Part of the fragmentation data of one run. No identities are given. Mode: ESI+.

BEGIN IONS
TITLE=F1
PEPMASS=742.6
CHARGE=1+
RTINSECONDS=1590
490.3 21
504.4 100
505.4 25
518.4 89
518.6 15
519.4 18
541.8 22
543.4 17
548.8 14
550.2 35
558.7 21
685.4 16
720.5 16
724.9 24
732.0 13
733.5 64
733.9 56
734.5 21
END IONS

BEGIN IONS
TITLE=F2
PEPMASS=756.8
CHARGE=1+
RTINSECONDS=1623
398.3 13
518.4 100
519.4 31
520.4 14
534.3 11
555.8 43
556.3 11
556.8 13
557.3 17
565.8 19
566.3 24
735.5 12
745.5 21
746.0 34
747.5 17
748.0 22
748.4 22
748.9 9
END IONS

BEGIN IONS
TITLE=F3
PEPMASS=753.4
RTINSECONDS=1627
268.4 8
370.3 8
398.4 21
512.4 9
520.3 9
545.8 15
546.3 19
554.8 100
555.3 73
555.8 21
588.9 19
675.5 16
735.9 12
736.4 13
743.5 10
744.5 48
745.0 40
745.5 9
END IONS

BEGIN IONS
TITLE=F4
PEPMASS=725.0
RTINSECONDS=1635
482.3 37
538.8 19
540.8 100
541.3 54
541.8 33
548.3 20
548.8 18
573.8 58
588.3 34
645.4 64
672.3 28
704.8 25
706.4 20
708.6 19
715.5 45
715.9 64
716.5 66
723.5 22
END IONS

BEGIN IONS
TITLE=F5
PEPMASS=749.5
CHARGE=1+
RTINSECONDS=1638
504.4 100
505.5 37
518.4 56
519.4 27
534.3 33
550.3 22
555.8 25
556.3 24
557.3 20
558.9 27
565.9 26
729.5 19
730.0 18
738.5 48
739.0 30
739.4 20
740.9 30
742.5 26
END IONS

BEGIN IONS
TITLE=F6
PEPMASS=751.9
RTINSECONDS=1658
398.3 17
504.4 26
518.4 16
519.4 9
520.4 11
545.7 13
546.3 23
554.8 100
555.3 38
559.3 10
588.8 13
675.5 15
676.6 10
736.0 15
741.0 13
741.4 21
743.4 12
744.5 12
END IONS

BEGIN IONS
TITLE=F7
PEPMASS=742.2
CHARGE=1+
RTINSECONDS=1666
398.4 18
504.4 34
518.4 37
519.4 20
541.7 31
542.6 19
548.8 60
556.3 48
556.8 21
574.3 17
649.9 21
661.4 19
676.5 17
722.5 19
725.5 35
729.9 20
731.5 100
731.8 23
END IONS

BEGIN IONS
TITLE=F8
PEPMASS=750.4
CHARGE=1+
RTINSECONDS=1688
504.4 93
505.4 41
518.4 100
519.4 17
520.4 24
534.4 25
549.8 16
559.3 17
566.1 17
719.5 16
730.5 18
732.5 28
736.5 15
739.4 29
740.4 19
740.9 41
741.4 54
742.5 31
END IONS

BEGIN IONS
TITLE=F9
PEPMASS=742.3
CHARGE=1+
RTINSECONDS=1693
504.4 70
506.3 42
518.5 42
541.3 40
541.8 51
548.3 49
548.8 75
549.3 45
556.8 52
589.8 70
662.4 39
699.8 38
726.0 37
731.4 100
731.8 89
733.4 44
734.0 43
735.4 37
END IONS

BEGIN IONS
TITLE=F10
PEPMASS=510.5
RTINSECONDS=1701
396.4 10
398.3 15
424.5 9
438.5 23
438.7 11
453.3 10
473.3 11
491.4 15
493.3 12
494.8 12
495.5 100
495.8 24
496.5 14
496.7 10
501.1 32
501.4 14
501.8 22
502.2 13
END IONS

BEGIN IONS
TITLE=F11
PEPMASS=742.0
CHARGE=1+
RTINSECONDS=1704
504.3 45
518.4 25
541.3 54
541.8 51
548.4 57
548.9 58
549.4 38
555.3 26
555.8 40
556.3 48
676.5 21
721.9 43
722.4 25
723.5 21
730.9 100
731.7 49
732.0 36
733.9 41
END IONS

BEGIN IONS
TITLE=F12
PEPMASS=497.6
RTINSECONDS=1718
408.5 15
422.5 35
423.5 14
439.5 6
478.5 6
479.6 100
479.8 14
480.5 38
480.8 5
481.5 9
END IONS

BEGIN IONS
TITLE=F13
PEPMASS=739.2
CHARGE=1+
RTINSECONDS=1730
382.3 15
538.7 17
547.8 82
548.3 32
548.8 14
549.3 17
554.8 100
555.3 71
555.8 30
573.8 16
580.9 16
645.4 21
721.4 16
722.5 13
729.5 51
730.0 68
730.4 45
731.0 17
END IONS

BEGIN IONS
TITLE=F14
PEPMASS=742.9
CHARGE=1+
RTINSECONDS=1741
384.3 40
490.4 67
503.1 61
504.4 100
505.4 42
518.4 83
520.5 50
542.3 37
550.2 38
550.8 38
684.9 38
724.9 67
726.0 43
731.4 56
732.1 54
733.4 68
734.0 38
734.5 58
END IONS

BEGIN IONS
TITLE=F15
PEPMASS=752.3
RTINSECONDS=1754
370.4 8
398.3 22
512.4 8
520.3 10
545.8 8
546.3 14
554.8 100
555.3 23
555.8 14
588.8 11
589.4 13
630.4 9
675.5 20
676.5 11
735.4 8
736.0 27
744.5 21
745.0 16
END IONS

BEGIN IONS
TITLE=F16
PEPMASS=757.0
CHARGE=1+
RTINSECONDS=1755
518.4 100
519.4 21
520.4 59
534.4 91
555.8 50
556.3 43
557.3 40
557.7 29
700.4 22
739.0 23
739.5 19
741.0 23
746.0 49
746.6 24
747.7 24
748.6 30
749.0 27
749.5 26
END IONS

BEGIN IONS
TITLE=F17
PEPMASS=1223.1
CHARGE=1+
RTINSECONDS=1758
716.1 5
878.1 14
879.1 2
1040.1 35
1040.4 3
1041.2 6
1222.9 100
1223.2 31
END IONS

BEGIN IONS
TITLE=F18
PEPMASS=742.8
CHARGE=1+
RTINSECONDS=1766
299.0 34
490.3 39
504.4 100
518.4 73
519.4 42
520.4 29
551.8 34
569.5 36
720.5 35
722.9 26
725.4 29
731.5 36
731.9 98
732.4 52
733.0 41
733.4 67
734.4 43
734.9 26
END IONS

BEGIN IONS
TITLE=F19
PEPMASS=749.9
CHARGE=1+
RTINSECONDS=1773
504.4 100
505.3 20
518.4 62
520.3 45
534.4 22
549.3 26
555.9 26
556.3 26
557.4 26
558.7 19
565.8 28
704.5 18
732.5 23
735.9 19
739.0 29
739.4 19
740.9 38
741.5 39
END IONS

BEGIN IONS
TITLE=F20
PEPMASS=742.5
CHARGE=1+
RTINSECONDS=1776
429.2 29
490.4 38
504.3 65
518.3 64
519.4 38
520.3 38
541.8 33
548.3 65
548.8 70
552.3 34
625.5 31
676.6 48
722.5 42
725.8 39
731.5 100
731.9 36
734.0 37
734.5 30
END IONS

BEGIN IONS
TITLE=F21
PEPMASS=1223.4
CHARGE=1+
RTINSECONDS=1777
534.0 4
716.0 10
878.1 36
1040.1 100
1040.3 8
1041.1 19
1223.2 79
END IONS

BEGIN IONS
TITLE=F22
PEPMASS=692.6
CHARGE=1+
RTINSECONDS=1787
535.6 5
537.6 32
538.6 11
549.6 30
550.5 15
551.6 100
551.8 15
552.6 36
552.8 4
553.5 4
END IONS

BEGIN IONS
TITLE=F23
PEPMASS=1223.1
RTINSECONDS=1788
715.9 2
878.1 16
1040.1 43
1041.0 2
1222.9 100
1223.2 33
END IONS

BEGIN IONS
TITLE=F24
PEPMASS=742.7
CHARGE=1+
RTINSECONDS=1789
490.4 37
503.2 56
504.3 80
505.3 90
518.3 100
550.2 39
631.8 36
645.5 38
694.4 49
722.9 69
728.9 44
731.4 70
732.0 55
733.0 42
733.5 65
734.0 63
734.5 53
735.4 40
END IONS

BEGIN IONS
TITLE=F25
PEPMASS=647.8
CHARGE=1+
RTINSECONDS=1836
309.3 41
338.3 34
349.0 43
360.4 48
507.5 65
509.5 60
582.2 42
588.4 64
601.6 35
607.6 39
610.3 40
613.0 47
614.6 73
629.2 44
630.5 48
633.7 35
634.2 100
638.5 90
END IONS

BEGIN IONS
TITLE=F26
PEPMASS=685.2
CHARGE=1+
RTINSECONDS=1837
331.1 31
349.0 44
441.3 35
531.3 44
543.4 31
545.5 40
587.6 17
597.3 22
598.4 16
641.3 21
643.5 28
646.9 18
666.8 30
667.3 42
668.0 16
668.5 15
669.6 17
683.4 100
END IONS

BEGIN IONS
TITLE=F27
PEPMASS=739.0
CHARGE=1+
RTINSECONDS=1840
538.8 19
539.3 14
540.8 14
545.8 16
546.3 16
547.8 67
548.3 31
548.8 19
554.8 100
555.3 88
555.8 13
645.5 13
659.6 14
720.3 17
721.4 21
729.5 28
730.0 36
730.5 46
END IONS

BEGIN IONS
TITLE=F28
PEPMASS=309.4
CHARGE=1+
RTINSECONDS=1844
111.5 26
161.4 20
173.4 21
177.4 18
191.4 17
195.1 32
198.3 19
221.2 100
221.4 28
222.1 24
223.2 34
253.5 19
265.2 26
274.0 27
275.4 30
291.2 49
293.3 27
302.5 66
END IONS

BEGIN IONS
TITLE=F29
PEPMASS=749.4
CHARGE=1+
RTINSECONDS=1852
504.4 61
518.4 38
520.3 30
534.5 30
536.6 73
547.8 28
548.4 26
548.8 41
554.9 22
555.3 56
555.8 100
556.3 29
738.0 37
738.5 73
739.0 36
739.4 24
741.0 22
742.0 23
END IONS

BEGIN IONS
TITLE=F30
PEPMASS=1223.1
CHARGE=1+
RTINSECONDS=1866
716.0 3
878.1 17
879.1 3
1040.1 43
1040.5 2
1041.1 6
1222.9 100
1223.2 30
END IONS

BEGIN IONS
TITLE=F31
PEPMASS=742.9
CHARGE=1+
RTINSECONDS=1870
429.1 40
503.1 59
504.3 100
506.6 47
518.4 85
520.4 42
541.6 48
548.3 41
629.5 43
645.6 60
714.4 43
719.1 53
723.1 44
723.5 44
724.6 52
731.9 79
733.4 56
734.0 52
END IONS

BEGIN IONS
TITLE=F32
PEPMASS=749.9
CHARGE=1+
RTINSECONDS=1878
504.4 100
505.3 38
518.4 41
519.3 19
520.4 26
534.4 55
536.5 50
537.6 26
551.8 22
555.8 19
556.3 29
704.2 19
733.0 22
738.9 24
739.6 22
741.0 39
741.4 38
741.9 48
END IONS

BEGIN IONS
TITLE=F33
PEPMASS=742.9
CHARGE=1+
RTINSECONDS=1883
503.1 40
504.2 100
518.4 77
520.3 46
548.7 43
549.3 31
556.3 31
569.4 54
629.6 43
719.2 37
723.1 31
724.8 56
725.8 36
731.9 30
732.5 32
733.5 38
734.5 51
734.9 35
END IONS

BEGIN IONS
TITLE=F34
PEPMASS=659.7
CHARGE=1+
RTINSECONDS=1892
391.1 40
461.1 38
517.4 55
560.5 41
590.8 33
601.8 39
604.6 39
612.6 37
615.4 65
633.5 42
635.5 37
637.6 43
641.5 100
643.3 46
643.7 40
644.1 53
648.9 53
657.4 79
END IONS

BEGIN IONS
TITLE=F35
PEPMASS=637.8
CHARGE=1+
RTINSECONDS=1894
495.5 7
525.2 49
526.2 12
527.2 4
581.3 100
581.5 12
582.2 36
583.2 6
END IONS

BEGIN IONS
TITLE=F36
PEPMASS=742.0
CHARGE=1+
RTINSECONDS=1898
299.1 45
504.4 53
520.4 58
541.3 42
548.2 59
548.8 47
555.3 68
555.8 30
569.5 37
575.4 30
589.4 29
662.3 29
675.6 30
722.6 36
724.6 44
730.9 79
731.4 100
732.0 32
END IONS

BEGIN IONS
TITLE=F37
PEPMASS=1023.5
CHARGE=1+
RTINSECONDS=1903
395.3 5
441.3 13
536.5 6
554.4 7
582.5 8
667.5 14
671.5 5
685.5 100
686.5 31
687.4 6
778.6 5
794.6 5
863.7 6
891.7 9
909.8 10
1004.8 31
1005.8 16
1006.8 14
END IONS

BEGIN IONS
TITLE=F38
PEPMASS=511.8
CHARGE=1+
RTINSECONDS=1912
326.3 22
338.3 100
339.3 21
352.4 9
438.5 15
441.4 86
442.3 20
447.4 11
469.3 22
489.3 9
493.6 11
494.4 12
495.6 40
496.5 11
497.9 32
498.4 13
502.9 34
503.4 12
END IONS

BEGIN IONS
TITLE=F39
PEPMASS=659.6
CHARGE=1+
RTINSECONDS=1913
233.1 28
391.2 100
427.3 51
517.5 45
546.3 31
581.8 33
602.3 38
612.2 26
615.4 31
623.0 28
625.9 28
634.8 33
641.2 29
643.7 66
644.0 30
648.8 41
649.4 33
651.8 27
END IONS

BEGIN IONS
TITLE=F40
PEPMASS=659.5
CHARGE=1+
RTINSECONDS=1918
391.2 100
392.2 52
427.3 54
465.4 33
535.4 31
537.6 40
559.5 39
604.5 44
611.8 37
615.4 77
634.9 42
635.3 36
635.7 38
640.3 41
640.8 33
642.1 36
643.8 41
645.3 68
END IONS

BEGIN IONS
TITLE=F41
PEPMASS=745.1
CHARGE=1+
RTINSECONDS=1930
382.3 16
384.3 10
389.2 13
535.6 83
546.3 13
547.8 30
548.3 15
554.8 100
555.3 41
555.8 16
580.9 11
603.6 29
605.5 13
720.3 13
728.0 11
729.0 22
729.4 11
737.4 23
END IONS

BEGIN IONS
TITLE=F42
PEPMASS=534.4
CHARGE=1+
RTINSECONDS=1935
324.2 20
326.3 17
338.3 19
352.2 23
441.4 20
475.3 47
475.9 17
476.6 18
501.0 18
515.5 47
517.8 19
518.6 18
522.4 28
523.4 100
523.9 61
524.4 23
524.9 30
525.4 18
END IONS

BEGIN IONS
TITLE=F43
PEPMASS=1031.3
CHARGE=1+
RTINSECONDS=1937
391.3 40
463.3 94
481.3 27
594.4 58
643.4 19
689.5 15
693.5 27
707.5 88
708.5 31
714.6 26
715.5 18
786.5 100
787.6 31
917.7 31
918.7 19
958.8 20
1002.8 19
1012.8 21
END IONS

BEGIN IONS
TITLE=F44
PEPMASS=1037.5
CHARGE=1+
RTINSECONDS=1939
441.3 19
554.4 9
596.4 8
667.5 18
677.6 8
683.4 7
685.5 100
686.5 20
687.5 7
697.4 12
710.6 9
905.7 9
923.7 13
1002.7 13
1018.8 35
1019.8 15
1020.7 43
1021.8 12
END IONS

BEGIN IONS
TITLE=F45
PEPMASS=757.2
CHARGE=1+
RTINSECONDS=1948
518.4 100
520.4 53
534.5 53
557.3 29
565.8 23
659.4 41
692.5 17
699.6 16
726.2 25
735.4 23
739.5 17
740.9 18
742.4 22
746.4 19
747.9 28
748.6 22
749.0 32
749.9 22
END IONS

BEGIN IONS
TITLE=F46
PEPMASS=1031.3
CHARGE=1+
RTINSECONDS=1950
391.4 49
463.3 100
464.3 24
481.3 25
594.4 65
595.4 18
693.5 39
707.5 83
708.5 27
714.5 31
786.6 91
787.5 30
800.5 31
804.6 20
917.7 38
931.7 22
958.8 27
1012.7 20
END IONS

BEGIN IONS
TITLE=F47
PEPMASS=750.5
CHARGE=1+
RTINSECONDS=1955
504.4 100
505.4 29
518.4 27
519.4 24
520.4 57
534.4 57
535.4 38
536.6 36
537.6 79
550.3 51
625.5 67
626.6 33
731.9 24
733.6 27
739.5 34
741.0 56
741.5 35
742.0 74
END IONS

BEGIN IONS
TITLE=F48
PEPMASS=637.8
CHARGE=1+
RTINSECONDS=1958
525.2 45
526.2 15
581.3 100
581.6 9
582.2 30
583.2 5
END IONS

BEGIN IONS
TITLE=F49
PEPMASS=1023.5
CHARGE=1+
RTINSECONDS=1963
441.3 13
554.4 9
582.5 8
667.5 16
668.5 4
671.5 5
681.5 4
685.5 100
686.5 36
687.4 5
794.6 6
863.7 7
891.7 8
909.7 10
910.8 6
1004.8 40
1005.8 20
1006.8 6
END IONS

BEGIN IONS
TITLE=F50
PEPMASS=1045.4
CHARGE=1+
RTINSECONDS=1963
365.3 13
391.3 39
463.3 90
464.3 18
481.3 26
594.4 38
595.4 13
707.5 100
708.5 22
728.6 44
729.6 19
800.6 85
801.6 42
818.6 15
931.7 36
932.8 16
972.8 24
1026.8 17
END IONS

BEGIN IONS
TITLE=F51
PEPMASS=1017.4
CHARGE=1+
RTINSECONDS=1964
377.3 19
391.3 22
449.3 40
463.3 65
481.3 19
580.4 20
594.4 29
679.5 43
693.5 59
714.6 34
715.6 19
772.5 26
786.5 100
787.5 36
917.6 41
918.7 25
944.7 37
998.8 23
END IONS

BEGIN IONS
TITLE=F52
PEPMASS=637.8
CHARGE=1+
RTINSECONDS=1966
525.2 45
526.2 14
581.3 100
581.6 12
582.2 31
583.2 5
END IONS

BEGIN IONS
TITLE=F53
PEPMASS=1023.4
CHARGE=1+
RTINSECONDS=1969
441.3 15
554.4 10
582.4 11
667.5 18
671.5 12
681.6 7
685.5 100
685.8 9
686.5 30
794.7 7
863.7 7
891.7 11
892.6 8
909.7 8
910.7 6
1004.8 38
1005.7 22
1006.7 8
END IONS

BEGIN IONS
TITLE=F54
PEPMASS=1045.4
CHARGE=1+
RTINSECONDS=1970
365.3 14
391.3 43
392.4 13
463.3 84
464.3 17
481.3 25
594.4 46
595.4 17
707.5 100
708.5 22
728.7 33
800.6 90
801.6 35
818.6 19
931.7 36
932.7 16
1016.8 13
1026.7 18
END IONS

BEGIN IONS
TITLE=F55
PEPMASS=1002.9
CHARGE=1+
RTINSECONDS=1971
377.3 28
435.3 43
449.3 89
467.3 31
566.3 39
580.4 33
665.4 61
679.5 71
680.5 26
700.6 58
701.5 29
714.6 25
772.5 100
773.6 50
903.6 64
930.8 32
931.7 35
974.8 28
END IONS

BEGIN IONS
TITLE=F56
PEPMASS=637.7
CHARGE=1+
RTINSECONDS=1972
525.3 43
526.2 16
581.3 100
581.5 11
582.2 29
583.2 5
END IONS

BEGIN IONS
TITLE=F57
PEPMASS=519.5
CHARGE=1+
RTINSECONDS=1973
227.3 6
326.3 14
352.4 100
353.4 18
370.2 8
441.3 78
442.3 8
454.3 9
454.9 6
455.4 17
459.3 9
483.4 19
484.4 9
501.5 8
504.9 23
505.4 10
509.9 21
510.4 16
END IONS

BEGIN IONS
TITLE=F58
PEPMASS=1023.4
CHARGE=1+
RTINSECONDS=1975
441.3 24
536.4 6
554.4 10
582.5 8
667.5 12
668.5 7
671.5 11
681.6 8
685.5 100
686.5 33
687.5 6
863.7 8
891.7 10
909.7 10
910.8 7
1004.8 41
1005.8 27
1006.8 8
END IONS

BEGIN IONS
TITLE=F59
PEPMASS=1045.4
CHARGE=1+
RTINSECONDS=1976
391.3 45
463.3 82
464.3 21
481.3 20
594.4 41
595.4 16
707.5 87
708.5 25
728.6 33
729.6 15
800.6 100
801.6 38
818.5 17
931.7 38
932.7 24
972.8 23
973.8 18
1026.7 16
END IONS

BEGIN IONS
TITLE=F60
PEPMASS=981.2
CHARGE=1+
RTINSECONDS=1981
427.3 19
554.5 18
625.4 16
629.4 11
639.4 25
643.4 95
644.4 37
653.5 23
657.5 81
658.5 24
671.4 13
752.6 11
821.6 15
881.7 31
882.7 12
962.7 100
963.8 39
964.8 11
END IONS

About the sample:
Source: Actinobacteria
Acquired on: amaZon ETD
Preparation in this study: 1 L cultures in IPS-2 medium extracted with EtOAc or BuOH; 100 ug analysed by LC-MS/MS on amaZon ETD ion trap.
Method: amaZon ETD ion trap
Medium: IPS-2
Extract: butanol
Strain: CNX657
Project: actinomycete CNQ796, CNQ027, CNP993, CNP994, CNT335, CNX449, CNX657 extracts
